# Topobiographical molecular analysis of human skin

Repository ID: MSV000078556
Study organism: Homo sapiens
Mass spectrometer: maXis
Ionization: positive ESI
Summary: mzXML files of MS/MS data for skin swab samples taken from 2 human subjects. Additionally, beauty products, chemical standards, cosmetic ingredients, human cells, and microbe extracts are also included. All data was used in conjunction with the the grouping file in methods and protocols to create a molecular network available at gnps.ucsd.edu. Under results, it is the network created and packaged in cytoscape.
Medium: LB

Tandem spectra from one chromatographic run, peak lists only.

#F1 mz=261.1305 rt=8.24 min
105.051: 20
118.068: 27
133.055: 25
146.059: 64
147.068: 51
175.065: 53
178.938: 27
188.067: 29
189.075: 24
204.181: 40
217.123: 22
242.206: 27
259.167: 19
261.132: 100

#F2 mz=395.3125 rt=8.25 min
105.049: 4
138.151: 3
160.152: 5
222.152: 6
231.149: 6
235.127: 4
244.844: 6
246.072: 6
312.127: 5
335.137: 5
347.264: 4
356.193: 6
367.814: 8
370.695: 5
388.766: 5
391.945: 3
393.206: 10
393.293: 6
395.313: 100

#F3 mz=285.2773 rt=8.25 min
89.015: 60
123.040: 30
130.062: 42
146.056: 66
147.083: 27
175.065: 43
186.055: 100
187.058: 48
188.068: 51
201.075: 42
212.068: 61
247.237: 38
269.051: 53

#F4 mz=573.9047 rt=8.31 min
95.082: 37
166.938: 55
183.075: 51
188.098: 48
196.086: 79
197.934: 69
200.861: 56
252.882: 58
254.149: 96
262.125: 66
301.133: 56
303.141: 48
317.225: 52
415.720: 56
424.853: 75
513.129: 59
513.314: 70
555.321: 56
556.602: 100
571.413: 38
571.471: 72
573.910: 93

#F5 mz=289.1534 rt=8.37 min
103.055: 30
104.047: 34
116.045: 25
129.051: 27
146.054: 28
147.063: 24
162.058: 27
164.926: 32
175.062: 100
181.036: 24
186.061: 24
187.061: 37
188.072: 24
198.097: 24
202.080: 32
243.074: 32
259.119: 24
275.167: 27
286.181: 27
287.081: 32
287.179: 45
289.150: 22

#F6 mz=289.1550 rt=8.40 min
100.074: 36
106.966: 31
118.057: 43
130.065: 42
134.048: 36
146.060: 42
147.063: 40
149.028: 28
175.045: 44
186.061: 90
188.066: 65
189.073: 42
202.100: 50
233.103: 38
245.124: 40
246.113: 43
268.152: 44
272.747: 29
286.183: 40
287.131: 46
287.181: 100
289.158: 34

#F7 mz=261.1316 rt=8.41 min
131.069: 41
142.068: 64
146.057: 93
147.065: 48
175.060: 85
188.070: 100
189.072: 45
191.075: 57
218.088: 42
245.096: 53
251.893: 32
261.132: 70

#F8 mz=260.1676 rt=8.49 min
118.057: 9
131.076: 8
143.025: 5
146.059: 27
147.064: 19
157.118: 5
175.068: 6
176.066: 11
186.053: 8
186.886: 4
187.055: 11
188.071: 16
189.079: 9
200.106: 8
202.083: 10
216.093: 4
219.047: 8
232.105: 6
234.213: 7
242.163: 10
258.150: 9
260.165: 100

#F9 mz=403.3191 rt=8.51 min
199.125: 9
210.973: 9
261.211: 10
283.269: 7
291.207: 7
308.015: 7
331.191: 11
358.326: 12
360.316: 9
361.316: 9
374.281: 9
388.441: 9
391.938: 7
392.197: 6
401.249: 18
401.288: 13
401.341: 7
403.320: 100

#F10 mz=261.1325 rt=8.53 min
98.075: 25
104.050: 34
130.062: 12
146.058: 79
147.068: 20
176.063: 25
188.071: 31
191.078: 29
200.101: 17
202.086: 30
246.131: 26
248.142: 29
257.103: 30
259.116: 38
261.131: 100

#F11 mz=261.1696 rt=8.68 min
93.055: 28
104.048: 18
143.106: 27
146.060: 26
147.066: 15
175.059: 45
188.079: 28
200.106: 26
261.169: 100

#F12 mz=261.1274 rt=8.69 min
93.055: 30
104.049: 96
130.065: 72
146.006: 32
146.062: 83
147.066: 100
147.087: 19
147.116: 23
172.072: 40
175.063: 91
176.063: 44
188.044: 44
188.074: 79
189.069: 43
199.921: 55
200.098: 43
203.100: 57
224.074: 49
245.115: 36
247.131: 40
256.119: 25

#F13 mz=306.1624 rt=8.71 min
184.893: 54
209.101: 91
218.941: 100
261.140: 72
268.103: 89
278.147: 76
304.212: 74
304.296: 74

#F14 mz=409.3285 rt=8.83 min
107.087: 7
156.916: 6
164.097: 8
194.081: 12
198.921: 6
235.200: 5
250.179: 6
254.209: 8
303.197: 7
312.292: 6
323.211: 7
333.090: 5
348.335: 5
349.279: 6
361.320: 7
362.164: 5
363.300: 6
366.377: 8
376.315: 20
406.742: 8
407.344: 8
409.327: 100

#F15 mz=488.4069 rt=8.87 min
214.957: 9
216.924: 11
226.950: 6
270.188: 9
304.934: 10
306.854: 10
318.814: 10
344.131: 9
472.388: 8
485.301: 8
485.334: 11
488.408: 100

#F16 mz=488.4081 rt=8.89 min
200.951: 12
265.196: 9
268.823: 7
282.954: 8
308.225: 5
333.246: 10
366.305: 5
380.284: 12
427.390: 8
444.251: 13
467.778: 10
469.320: 9
480.048: 11
485.346: 12
486.331: 8
486.379: 7
486.427: 6
488.408: 100

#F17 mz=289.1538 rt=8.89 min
80.042: 36
102.054: 50
130.062: 34
146.057: 100
147.067: 42
161.047: 39
175.061: 80
186.061: 36
188.067: 28
189.075: 29
190.087: 31
203.091: 26
204.181: 39
217.103: 31
232.133: 25
233.097: 34
242.844: 22
245.882: 31
259.116: 28
259.254: 37
287.182: 20
289.153: 24

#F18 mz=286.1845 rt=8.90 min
117.091: 47
130.065: 35
174.050: 34
175.058: 88
177.083: 43
186.053: 37
187.056: 31
188.072: 100
189.131: 36
200.070: 30
202.081: 71
203.068: 35
214.083: 33
214.884: 31
225.126: 27
230.116: 28
240.232: 27
251.051: 29
257.255: 56
258.250: 38
270.181: 34
284.290: 70

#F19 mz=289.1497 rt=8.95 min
99.100: 46
107.060: 51
133.054: 51
133.076: 53
146.060: 100
147.066: 43
158.067: 64
175.107: 39
186.050: 48
188.070: 49
200.106: 39
207.889: 51
216.093: 49
219.884: 52
233.092: 46
233.115: 55
233.207: 38
246.141: 42
260.190: 37
272.153: 37
286.215: 42
287.173: 71

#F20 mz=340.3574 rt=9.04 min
93.072: 7
108.858: 6
109.102: 8
110.094: 6
111.081: 6
114.089: 7
116.105: 6
121.096: 7
124.123: 6
135.114: 6
139.113: 7
184.175: 8
200.193: 6
212.199: 8
240.236: 7
266.256: 6
280.104: 6
283.279: 6
322.314: 11
338.283: 8
338.341: 7
340.356: 100

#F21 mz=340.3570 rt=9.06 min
100.078: 18
107.087: 14
111.079: 13
123.119: 11
129.112: 11
163.141: 13
181.153: 13
223.214: 14
226.222: 18
237.215: 15
247.242: 20
265.248: 24
268.258: 21
280.284: 14
297.129: 11
297.334: 12
303.315: 18
320.336: 13
321.310: 14
329.232: 12
338.334: 27
340.358: 100

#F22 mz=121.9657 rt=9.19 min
93.059: 22
103.933: 14
103.955: 100
105.952: 43
106.066: 20
121.965: 44

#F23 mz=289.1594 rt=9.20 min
130.065: 54
146.058: 52
147.067: 70
174.983: 48
175.056: 100
186.050: 41
187.061: 38
188.071: 80
202.083: 51
233.097: 52
234.192: 80
236.887: 31
244.101: 52
247.103: 42
247.124: 36
261.141: 49
275.160: 49
277.156: 40
287.181: 51
289.155: 37

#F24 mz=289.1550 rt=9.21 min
104.044: 53
128.054: 52
130.060: 53
134.058: 67
135.003: 60
146.058: 56
147.066: 53
160.036: 40
175.063: 55
177.023: 45
188.070: 83
189.072: 91
198.055: 40
202.089: 41
233.094: 48
234.201: 45
257.831: 44
261.147: 41
286.178: 36
287.098: 43
287.184: 100
289.156: 41

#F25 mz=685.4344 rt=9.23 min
194.996: 8
207.113: 11
219.053: 14
254.885: 10
265.974: 8
315.230: 8
326.261: 8
329.246: 10
350.909: 8
415.258: 12
461.382: 7
463.392: 14
468.708: 8
551.340: 10
553.355: 18
566.504: 13
605.394: 7
669.132: 10
683.371: 9
683.421: 19
683.631: 10
685.439: 100

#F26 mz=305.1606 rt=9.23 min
154.097: 12
275.140: 12
276.157: 9
278.180: 8
287.148: 11
289.174: 13
303.141: 6
305.157: 100

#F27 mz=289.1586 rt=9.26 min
130.065: 23
146.063: 30
147.064: 44
153.056: 28
164.926: 25
175.061: 21
184.975: 17
186.051: 23
188.068: 100
202.078: 23
206.109: 16
230.119: 17
232.857: 16
233.092: 19
235.139: 22
238.736: 17
247.119: 20
251.095: 25
258.128: 19
286.172: 13
287.182: 24
287.344: 13

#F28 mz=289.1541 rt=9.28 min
107.937: 52
132.043: 20
133.051: 52
147.069: 34
175.066: 34
177.036: 32
184.888: 33
187.069: 39
188.068: 100
189.076: 46
190.073: 22
200.067: 31
202.086: 46
214.121: 26
233.100: 28
246.128: 24
246.212: 17
247.118: 28
256.107: 45
286.990: 25
287.182: 38

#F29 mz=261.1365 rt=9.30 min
104.048: 21
130.062: 18
146.060: 40
147.070: 18
147.906: 32
174.055: 15
175.060: 44
176.066: 10
176.103: 11
188.068: 38
218.191: 20
228.081: 20
232.105: 18
261.133: 100

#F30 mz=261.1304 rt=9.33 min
104.048: 33
115.053: 26
132.934: 12
146.056: 57
147.068: 40
148.073: 29
149.135: 18
166.103: 30
167.071: 24
174.058: 30
175.065: 15
188.066: 30
232.111: 23
233.900: 24
259.113: 24
259.219: 17
261.134: 100

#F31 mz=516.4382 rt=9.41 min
110.086: 7
204.090: 4
226.953: 5
229.088: 4
236.153: 5
263.234: 5
281.050: 11
282.958: 7
341.238: 4
343.219: 5
365.194: 7
388.171: 4
459.402: 7
479.304: 6
498.276: 10
498.596: 7
509.828: 4
513.350: 6
513.413: 8
514.401: 5
514.464: 5
516.438: 100

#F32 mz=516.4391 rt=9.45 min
149.040: 12
175.062: 9
214.992: 11
219.757: 8
268.953: 7
288.191: 12
299.100: 11
312.131: 9
326.071: 7
328.853: 7
344.977: 14
371.163: 12
379.117: 11
431.342: 8
434.819: 10
449.359: 7
453.716: 11
514.360: 8
516.439: 100

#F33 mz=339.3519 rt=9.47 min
95.088: 18
107.083: 18
114.095: 15
125.094: 18
130.999: 20
139.073: 18
142.129: 15
156.136: 17
206.198: 15
212.196: 16
219.200: 14
223.208: 26
223.245: 16
236.095: 16
247.242: 15
255.244: 17
296.298: 19
296.334: 17
303.305: 60
304.295: 18
321.315: 100
322.314: 15

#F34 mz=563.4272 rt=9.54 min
158.969: 6
197.012: 4
279.047: 3
284.257: 5
300.346: 4
309.154: 2
325.848: 6
369.035: 5
421.024: 6
444.129: 4
561.318: 3
561.409: 4
561.455: 4
563.431: 100

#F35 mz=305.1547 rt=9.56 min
129.170: 6
194.097: 8
219.062: 9
231.034: 6
255.089: 8
260.132: 6
274.141: 7
287.108: 8
303.143: 22
303.203: 9
305.157: 100

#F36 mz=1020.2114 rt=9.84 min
198.968: 50
216.982: 30
218.912: 26
226.947: 30
309.280: 35
457.180: 30
464.751: 32
507.101: 35
541.123: 43
567.086: 26
675.563: 34
736.487: 30
801.656: 31
836.478: 31
862.131: 32
907.108: 26
1002.483: 26
1003.044: 34
1004.134: 32
1004.928: 31
1015.244: 29
1020.221: 100
